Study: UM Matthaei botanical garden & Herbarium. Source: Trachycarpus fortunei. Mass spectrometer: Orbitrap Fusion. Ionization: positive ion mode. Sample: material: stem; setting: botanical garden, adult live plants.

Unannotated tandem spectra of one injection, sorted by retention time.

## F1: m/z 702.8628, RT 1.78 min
226.9510 (1.00)
362.9256 (0.16)
158.9636 (0.15)
90.9770 (0.06)
294.9391 (0.06)
430.9139 (0.04)

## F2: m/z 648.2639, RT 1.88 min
465.2071 (1.00)
104.1073 (0.60)
303.1552 (0.41)
235.1076 (0.09)
549.7877 (0.05)
362.4266 (0.04)
253.9926 (0.04)
178.8749 (0.04)
154.8014 (0.04)

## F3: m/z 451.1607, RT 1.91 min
184.0635 (1.00)
136.0616 (0.20)
268.1034 (0.18)
104.1073 (0.09)
337.3611 (0.03)

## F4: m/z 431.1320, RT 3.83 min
431.1306 (1.00)
235.1433 (0.35)
175.0359 (0.21)
401.1190 (0.17)
337.3600 (0.08)
337.3964 (0.08)
179.0708 (0.07)
147.0439 (0.06)
236.0675 (0.06)
137.0592 (0.06)
218.1177 (0.06)
427.8689 (0.05)
272.8333 (0.05)
243.1029 (0.05)
335.7988 (0.04)
86.0972 (0.04)
63.9307 (0.03)
57.0563 (0.03)

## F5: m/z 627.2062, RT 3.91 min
627.2046 (1.00)
597.1943 (0.25)
175.0361 (0.16)
337.3734 (0.08)
209.9443 (0.04)
190.8684 (0.04)
337.4076 (0.04)
315.6832 (0.04)
408.9145 (0.04)
326.2463 (0.04)
563.5876 (0.04)
328.3336 (0.04)
374.8510 (0.04)
336.8432 (0.04)

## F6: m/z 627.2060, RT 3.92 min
627.2028 (1.00)
597.1923 (0.25)
175.0362 (0.15)
337.3696 (0.09)
281.1498 (0.06)
272.8003 (0.05)
418.3988 (0.04)
296.8225 (0.04)

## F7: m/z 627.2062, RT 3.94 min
627.2047 (1.00)
597.1911 (0.26)
175.0367 (0.13)
337.3736 (0.08)
281.1477 (0.04)
427.8370 (0.04)
460.4311 (0.04)
337.3374 (0.03)
489.7181 (0.03)
337.4109 (0.03)

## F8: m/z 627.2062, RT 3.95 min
627.2044 (1.00)
597.1946 (0.23)
175.0361 (0.14)
281.1497 (0.07)
337.3972 (0.07)
337.3617 (0.06)
427.8215 (0.04)
491.8840 (0.04)
513.9196 (0.04)
369.7570 (0.03)
115.1006 (0.03)
267.3085 (0.03)
223.2486 (0.03)
102.0421 (0.03)

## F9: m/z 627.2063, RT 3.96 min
627.2037 (1.00)
597.1956 (0.21)
175.0367 (0.20)
337.3934 (0.10)
281.1479 (0.07)
337.3587 (0.06)
82.8670 (0.05)
422.0269 (0.05)
260.0643 (0.04)
210.9074 (0.04)
427.9694 (0.04)
283.7015 (0.04)

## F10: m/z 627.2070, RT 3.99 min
627.2017 (1.00)
597.1948 (0.25)
175.0374 (0.19)
337.3794 (0.15)
281.1491 (0.11)
427.9072 (0.10)
272.8398 (0.09)
72.0816 (0.08)
427.8558 (0.08)
98.9441 (0.07)
179.9050 (0.07)
102.8585 (0.05)

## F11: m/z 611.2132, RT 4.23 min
611.2095 (1.00)
581.2012 (0.26)
175.0361 (0.11)
337.3670 (0.07)
337.4015 (0.04)
221.0555 (0.04)
597.4542 (0.04)
284.7600 (0.04)
264.2719 (0.04)
198.2462 (0.03)
56.9194 (0.03)
103.8545 (0.03)
61.0110 (0.03)

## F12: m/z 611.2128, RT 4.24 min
611.2094 (1.00)
581.1990 (0.20)
175.0365 (0.11)
337.3664 (0.06)
82.8680 (0.05)
337.4167 (0.04)
337.3315 (0.04)
311.9865 (0.03)
469.4520 (0.03)
389.4529 (0.03)
214.9596 (0.03)

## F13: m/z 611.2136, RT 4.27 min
611.2086 (1.00)
581.1983 (0.20)
303.0504 (0.11)
337.3590 (0.09)
265.1531 (0.09)
337.3221 (0.07)
175.0364 (0.06)
151.0393 (0.05)
384.0357 (0.04)
50.9844 (0.03)

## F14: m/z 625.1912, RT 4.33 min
625.1877 (1.00)
175.0362 (0.71)
595.1744 (0.26)
337.3615 (0.14)
337.3266 (0.08)
427.8718 (0.07)
195.1108 (0.07)
517.2759 (0.07)
197.2186 (0.06)
611.2543 (0.06)
292.7801 (0.06)
337.4164 (0.06)
425.6866 (0.06)
346.3949 (0.05)
90.9968 (0.05)
85.9973 (0.05)

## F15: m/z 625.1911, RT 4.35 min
625.1883 (1.00)
175.0362 (0.75)
595.1780 (0.31)
319.1888 (0.12)
447.6770 (0.06)
291.8839 (0.05)
151.0388 (0.05)
159.8048 (0.05)
217.9109 (0.05)
172.0080 (0.04)
122.0072 (0.04)

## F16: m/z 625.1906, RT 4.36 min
625.1887 (1.00)
175.0365 (0.73)
595.1761 (0.34)
319.1894 (0.06)
565.1676 (0.04)
383.1100 (0.04)
274.1607 (0.04)

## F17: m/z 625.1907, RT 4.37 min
625.1874 (1.00)
175.0362 (0.79)
595.1760 (0.34)
337.2686 (0.14)
319.1894 (0.10)
337.2319 (0.08)
337.3935 (0.07)
272.7545 (0.06)
449.2598 (0.06)
565.1674 (0.06)
337.3226 (0.05)
134.9800 (0.05)
73.9452 (0.04)
58.0382 (0.04)

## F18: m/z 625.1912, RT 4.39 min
625.1877 (1.00)
175.0363 (0.85)
595.1766 (0.28)
319.1892 (0.12)
337.3152 (0.10)
430.1233 (0.07)
337.3523 (0.06)
495.2327 (0.05)
337.2796 (0.05)
368.4463 (0.04)
107.1305 (0.04)
539.9169 (0.04)

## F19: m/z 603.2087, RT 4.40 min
359.1113 (1.00)
151.0387 (0.87)
177.0541 (0.25)
195.0650 (0.24)
371.1111 (0.22)
149.0597 (0.19)
271.0960 (0.17)
356.1248 (0.12)
137.0598 (0.12)
213.0751 (0.11)
329.1010 (0.11)
179.0700 (0.11)
237.0741 (0.10)
357.0982 (0.10)
341.1012 (0.09)
196.0718 (0.09)
191.0696 (0.09)
424.1855 (0.08)
178.0618 (0.08)
123.0428 (0.08)
165.0549 (0.08)
167.0696 (0.08)
153.0553 (0.08)
175.0897 (0.08)
355.0593 (0.07)
65.0059 (0.06)
123.0639 (0.06)
79.1057 (0.05)

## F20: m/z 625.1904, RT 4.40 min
625.1878 (1.00)
175.0362 (0.83)
595.1767 (0.31)
337.3341 (0.09)
337.2977 (0.09)
430.1223 (0.06)
337.3942 (0.06)
263.7673 (0.06)
379.4101 (0.05)
319.1901 (0.05)
285.2259 (0.04)
522.2963 (0.04)
51.0428 (0.04)
69.9236 (0.03)

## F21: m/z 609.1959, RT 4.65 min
609.1928 (1.00)
175.0362 (0.69)
579.1810 (0.34)
303.1961 (0.09)
196.2050 (0.07)
414.1254 (0.06)
549.1785 (0.05)
297.7324 (0.05)
356.9988 (0.05)
271.1394 (0.05)
73.0092 (0.04)
160.1237 (0.04)
136.1127 (0.04)
65.9184 (0.04)
129.0033 (0.04)
53.8995 (0.03)

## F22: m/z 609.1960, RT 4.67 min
609.1943 (1.00)
175.0364 (0.81)
579.1821 (0.24)
337.3946 (0.11)
337.3577 (0.10)
303.1957 (0.08)
272.8569 (0.07)
518.7790 (0.06)
414.1258 (0.06)
578.5769 (0.06)
174.8475 (0.05)
289.9110 (0.05)
84.9492 (0.05)

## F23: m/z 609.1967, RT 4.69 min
609.1940 (1.00)
175.0363 (0.87)
579.1819 (0.23)
337.3992 (0.10)
303.1938 (0.10)
337.3641 (0.07)
414.1293 (0.07)
387.8823 (0.05)
548.0402 (0.05)
262.0707 (0.05)

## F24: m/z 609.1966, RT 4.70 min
609.1929 (1.00)
175.0364 (0.74)
579.1844 (0.21)
337.3740 (0.12)
337.4126 (0.09)
303.1959 (0.06)
272.8607 (0.05)
82.8670 (0.05)
285.8584 (0.05)
134.9022 (0.05)
535.5904 (0.05)
461.8194 (0.05)
127.0382 (0.04)
463.8310 (0.04)
157.0636 (0.04)
345.8376 (0.04)
101.9963 (0.04)

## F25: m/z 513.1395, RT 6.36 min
121.0285 (1.00)
343.0806 (0.80)
375.1057 (0.43)
223.0602 (0.35)
181.0503 (0.24)
208.0363 (0.23)
151.0390 (0.15)
151.0749 (0.14)
178.0623 (0.12)
195.0641 (0.12)
347.1105 (0.10)
182.0566 (0.08)
315.0853 (0.07)
167.0689 (0.07)
68.9370 (0.05)
149.0597 (0.05)
177.0540 (0.05)
153.9597 (0.05)
65.9980 (0.05)

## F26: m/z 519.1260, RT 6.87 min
200.0440 (1.00)
519.1248 (0.63)
201.0513 (0.33)
309.0728 (0.18)
204.0395 (0.17)
337.4107 (0.17)
337.0663 (0.16)
160.0129 (0.13)
283.7498 (0.11)
340.0748 (0.08)
325.2925 (0.07)
164.1742 (0.07)
95.0252 (0.06)

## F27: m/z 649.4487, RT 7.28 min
223.1298 (1.00)
177.0878 (0.82)
253.1402 (0.60)
207.0987 (0.54)
193.1192 (0.39)
299.1825 (0.11)
337.4085 (0.08)
223.1499 (0.08)
601.2983 (0.06)
156.9801 (0.06)
405.1957 (0.05)
169.1769 (0.05)

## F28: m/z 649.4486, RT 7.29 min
223.1297 (1.00)
177.0880 (0.81)
253.1401 (0.58)
207.0984 (0.55)
193.1193 (0.39)
299.1813 (0.06)
527.2314 (0.05)
174.0799 (0.05)
283.1472 (0.05)
141.9317 (0.05)
252.1334 (0.04)

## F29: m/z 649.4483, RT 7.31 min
177.0881 (1.00)
223.1298 (0.97)
207.0983 (0.57)
253.1402 (0.55)
193.1196 (0.39)
269.1732 (0.09)
299.1833 (0.05)
578.1546 (0.05)
395.2771 (0.04)
348.3539 (0.04)
207.1290 (0.04)
86.0669 (0.03)
66.9346 (0.03)

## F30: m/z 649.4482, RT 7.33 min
177.0880 (1.00)
223.1297 (0.93)
253.1404 (0.54)
207.0983 (0.52)
193.1193 (0.35)
299.1808 (0.10)
269.1713 (0.10)
131.1066 (0.09)
334.1173 (0.06)
531.6904 (0.05)
59.0500 (0.04)
449.2529 (0.04)
209.9679 (0.04)
415.2706 (0.04)
179.1030 (0.04)
414.2263 (0.04)
125.1672 (0.04)
369.2230 (0.03)
440.2654 (0.03)

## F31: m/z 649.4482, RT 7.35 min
177.0880 (1.00)
223.1297 (0.95)
207.0984 (0.51)
253.1403 (0.48)
193.1193 (0.36)
269.1718 (0.10)
299.1816 (0.07)
369.2223 (0.06)
131.1067 (0.05)
59.0499 (0.05)
521.2087 (0.03)
152.8204 (0.03)
233.2714 (0.03)

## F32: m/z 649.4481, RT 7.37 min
177.0880 (1.00)
223.1298 (0.93)
253.1401 (0.52)
207.0985 (0.50)
193.1191 (0.35)
299.1809 (0.07)
269.1713 (0.07)
369.2209 (0.05)
59.0500 (0.04)
131.1062 (0.04)
239.1001 (0.04)

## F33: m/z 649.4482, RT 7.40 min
177.0880 (1.00)
223.1300 (0.92)
207.0983 (0.58)
253.1401 (0.56)
193.1191 (0.44)
337.3864 (0.09)
424.4978 (0.06)
251.1240 (0.06)
93.0096 (0.05)
60.8986 (0.05)

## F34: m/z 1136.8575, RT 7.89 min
173.1532 (1.00)
115.1117 (0.60)
117.0910 (0.38)
231.1957 (0.11)
101.0962 (0.10)
175.1322 (0.09)
994.2059 (0.05)
330.2438 (0.05)
634.3977 (0.05)
412.7761 (0.04)
538.6805 (0.04)
272.9821 (0.04)
130.1129 (0.04)

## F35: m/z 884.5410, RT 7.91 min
884.5414 (1.00)
605.2379 (0.34)
545.2170 (0.31)
606.2451 (0.26)
533.2169 (0.15)
547.2328 (0.15)
607.2526 (0.10)
534.2239 (0.08)
608.2572 (0.08)
852.5192 (0.07)
562.2563 (0.06)
548.2352 (0.06)
574.2178 (0.04)
473.1955 (0.03)
474.2031 (0.03)
546.2220 (0.03)
517.2214 (0.02)
506.2297 (0.02)
530.2309 (0.02)
856.5390 (0.02)
573.2110 (0.02)
500.2257 (0.01)
579.2577 (0.01)
575.2324 (0.01)
580.2626 (0.01)

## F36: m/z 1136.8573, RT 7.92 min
173.1533 (1.00)
115.1117 (0.70)
117.0909 (0.44)
101.0964 (0.09)
231.1955 (0.08)
747.0555 (0.07)
175.1329 (0.05)
115.0757 (0.05)
1022.2289 (0.05)
765.4247 (0.04)
930.1251 (0.04)
375.1749 (0.04)
446.8382 (0.04)
142.8385 (0.04)

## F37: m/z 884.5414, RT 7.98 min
884.5412 (1.00)
605.2382 (0.34)
545.2172 (0.32)
606.2448 (0.28)
533.2170 (0.16)
547.2332 (0.16)
607.2534 (0.13)
608.2571 (0.11)
548.2365 (0.07)
534.2244 (0.07)
852.5190 (0.06)
562.2560 (0.06)
574.2183 (0.05)
474.2038 (0.03)
517.2227 (0.03)
530.2305 (0.03)
473.1941 (0.03)
546.2261 (0.02)
506.2299 (0.02)
856.5439 (0.02)
573.2112 (0.02)
745.6952 (0.02)
579.2602 (0.01)
607.1616 (0.01)
580.2633 (0.01)
501.1917 (0.01)
505.2178 (0.01)
806.2065 (0.01)

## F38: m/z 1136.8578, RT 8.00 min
173.1533 (1.00)
115.1117 (0.67)
117.0910 (0.36)
231.1959 (0.08)
101.0963 (0.08)
747.0095 (0.05)
175.1319 (0.04)
723.0872 (0.04)
324.3481 (0.04)
448.1605 (0.04)
310.0449 (0.04)
407.9419 (0.04)
89.9317 (0.03)
97.1017 (0.03)
99.0810 (0.03)
110.9777 (0.03)

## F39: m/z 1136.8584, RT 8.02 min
173.1535 (1.00)
115.1117 (0.62)
117.0911 (0.35)
231.1947 (0.11)
101.0963 (0.11)
175.1325 (0.10)
1136.8523 (0.09)
115.0752 (0.06)
97.1012 (0.04)
914.1168 (0.03)
99.0802 (0.03)
896.1652 (0.03)
836.7916 (0.03)
233.1739 (0.03)
231.1731 (0.03)
202.8309 (0.02)

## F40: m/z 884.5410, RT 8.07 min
884.5408 (1.00)
605.2379 (0.34)
606.2450 (0.27)
545.2178 (0.26)
547.2331 (0.16)
533.2162 (0.14)
607.2531 (0.14)
608.2573 (0.11)
548.2353 (0.06)
534.2256 (0.06)
562.2555 (0.06)
852.5135 (0.05)
574.2231 (0.03)
473.1932 (0.03)
474.2043 (0.03)
517.2220 (0.02)
546.2230 (0.02)
856.5407 (0.02)
530.2296 (0.02)
573.2126 (0.02)
506.2289 (0.01)
579.2565 (0.01)
580.2643 (0.01)
745.6625 (0.01)
590.2487 (0.01)
745.7723 (0.01)
556.2018 (0.01)
743.9175 (0.01)

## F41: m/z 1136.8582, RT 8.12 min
173.1533 (1.00)
115.1117 (0.71)
117.0909 (0.39)
231.1951 (0.11)
101.0963 (0.10)
175.1324 (0.07)
115.0758 (0.04)
233.1758 (0.04)
951.6977 (0.04)
664.2527 (0.04)
910.8167 (0.04)
87.0443 (0.04)
158.1183 (0.03)
640.3343 (0.03)
173.1195 (0.03)
97.1019 (0.03)

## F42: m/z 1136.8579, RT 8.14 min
173.1533 (1.00)
115.1117 (0.74)
117.0910 (0.41)
101.0962 (0.11)
231.1946 (0.08)
175.1325 (0.07)
1136.8446 (0.05)
233.1737 (0.05)
97.1013 (0.05)
115.0755 (0.04)
99.0809 (0.03)
199.1065 (0.03)
137.8866 (0.03)

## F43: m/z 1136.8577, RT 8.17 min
173.1533 (1.00)
115.1117 (0.69)
117.0909 (0.39)
101.0959 (0.10)
231.1950 (0.09)
175.1325 (0.09)
97.1012 (0.05)
155.0696 (0.05)
115.0757 (0.04)
99.0807 (0.04)
1136.8499 (0.04)
233.1738 (0.03)
87.0448 (0.03)
157.1208 (0.03)
159.1378 (0.03)
97.0654 (0.03)
1085.9250 (0.03)
847.3289 (0.03)
589.6290 (0.03)
886.4371 (0.03)
189.1493 (0.02)
376.2844 (0.02)
454.8203 (0.02)
199.9277 (0.02)
402.9016 (0.02)

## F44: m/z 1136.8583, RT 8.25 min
173.1533 (1.00)
115.1118 (0.78)
117.0910 (0.44)
101.0961 (0.14)
231.1955 (0.12)
175.1323 (0.07)
366.1249 (0.05)
726.0368 (0.05)
233.1736 (0.05)
115.0759 (0.05)
870.3624 (0.05)
97.9650 (0.04)
80.9237 (0.04)
99.0802 (0.04)

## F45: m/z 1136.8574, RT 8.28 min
173.1532 (1.00)
115.1117 (0.76)
117.0908 (0.38)
231.1950 (0.13)
101.0961 (0.09)
918.3644 (0.08)
671.3555 (0.07)
499.2830 (0.07)
1095.8047 (0.07)
115.0750 (0.07)
1100.4152 (0.06)
89.9803 (0.04)

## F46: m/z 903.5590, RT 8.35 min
625.2645 (1.00)
903.5571 (0.59)
565.2437 (0.48)
607.2530 (0.42)
538.2549 (0.34)
537.2504 (0.32)
624.2581 (0.20)
581.2741 (0.18)
885.5491 (0.15)
503.2437 (0.14)
521.2548 (0.12)
606.2455 (0.12)
547.2336 (0.11)
593.2401 (0.08)
597.2664 (0.05)
485.1597 (0.04)
856.3076 (0.04)
538.8651 (0.04)
575.2274 (0.04)
566.2469 (0.04)
72.0335 (0.03)
103.0659 (0.03)

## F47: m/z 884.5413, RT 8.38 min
884.5407 (1.00)
605.2379 (0.33)
545.2174 (0.33)
606.2455 (0.28)
533.2171 (0.18)
547.2324 (0.15)
607.2538 (0.11)
534.2235 (0.08)
608.2582 (0.08)
852.5168 (0.06)
562.2552 (0.06)
548.2347 (0.04)
517.2247 (0.03)
574.2167 (0.03)
473.1974 (0.03)
530.2308 (0.03)
474.2043 (0.03)
506.2298 (0.02)
546.2270 (0.02)
856.5457 (0.02)
579.2589 (0.01)
500.2250 (0.01)
501.1932 (0.01)
747.0994 (0.01)
591.2209 (0.01)
541.7534 (0.01)
729.2759 (0.01)

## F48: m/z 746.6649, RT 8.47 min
746.6652 (1.00)
184.0728 (0.16)
728.6581 (0.14)
300.2892 (0.13)
337.3958 (0.12)
710.6429 (0.12)
328.2841 (0.11)
337.3625 (0.11)
574.4910 (0.09)
74.0604 (0.09)
60.0450 (0.08)
721.7358 (0.08)
458.2697 (0.08)
611.7636 (0.08)
509.2038 (0.07)
472.0829 (0.07)
492.0017 (0.07)
445.1162 (0.06)
321.8568 (0.06)
329.9323 (0.06)
136.8202 (0.06)
63.0614 (0.06)
65.8885 (0.06)
242.7575 (0.06)
411.2065 (0.06)
82.8753 (0.05)
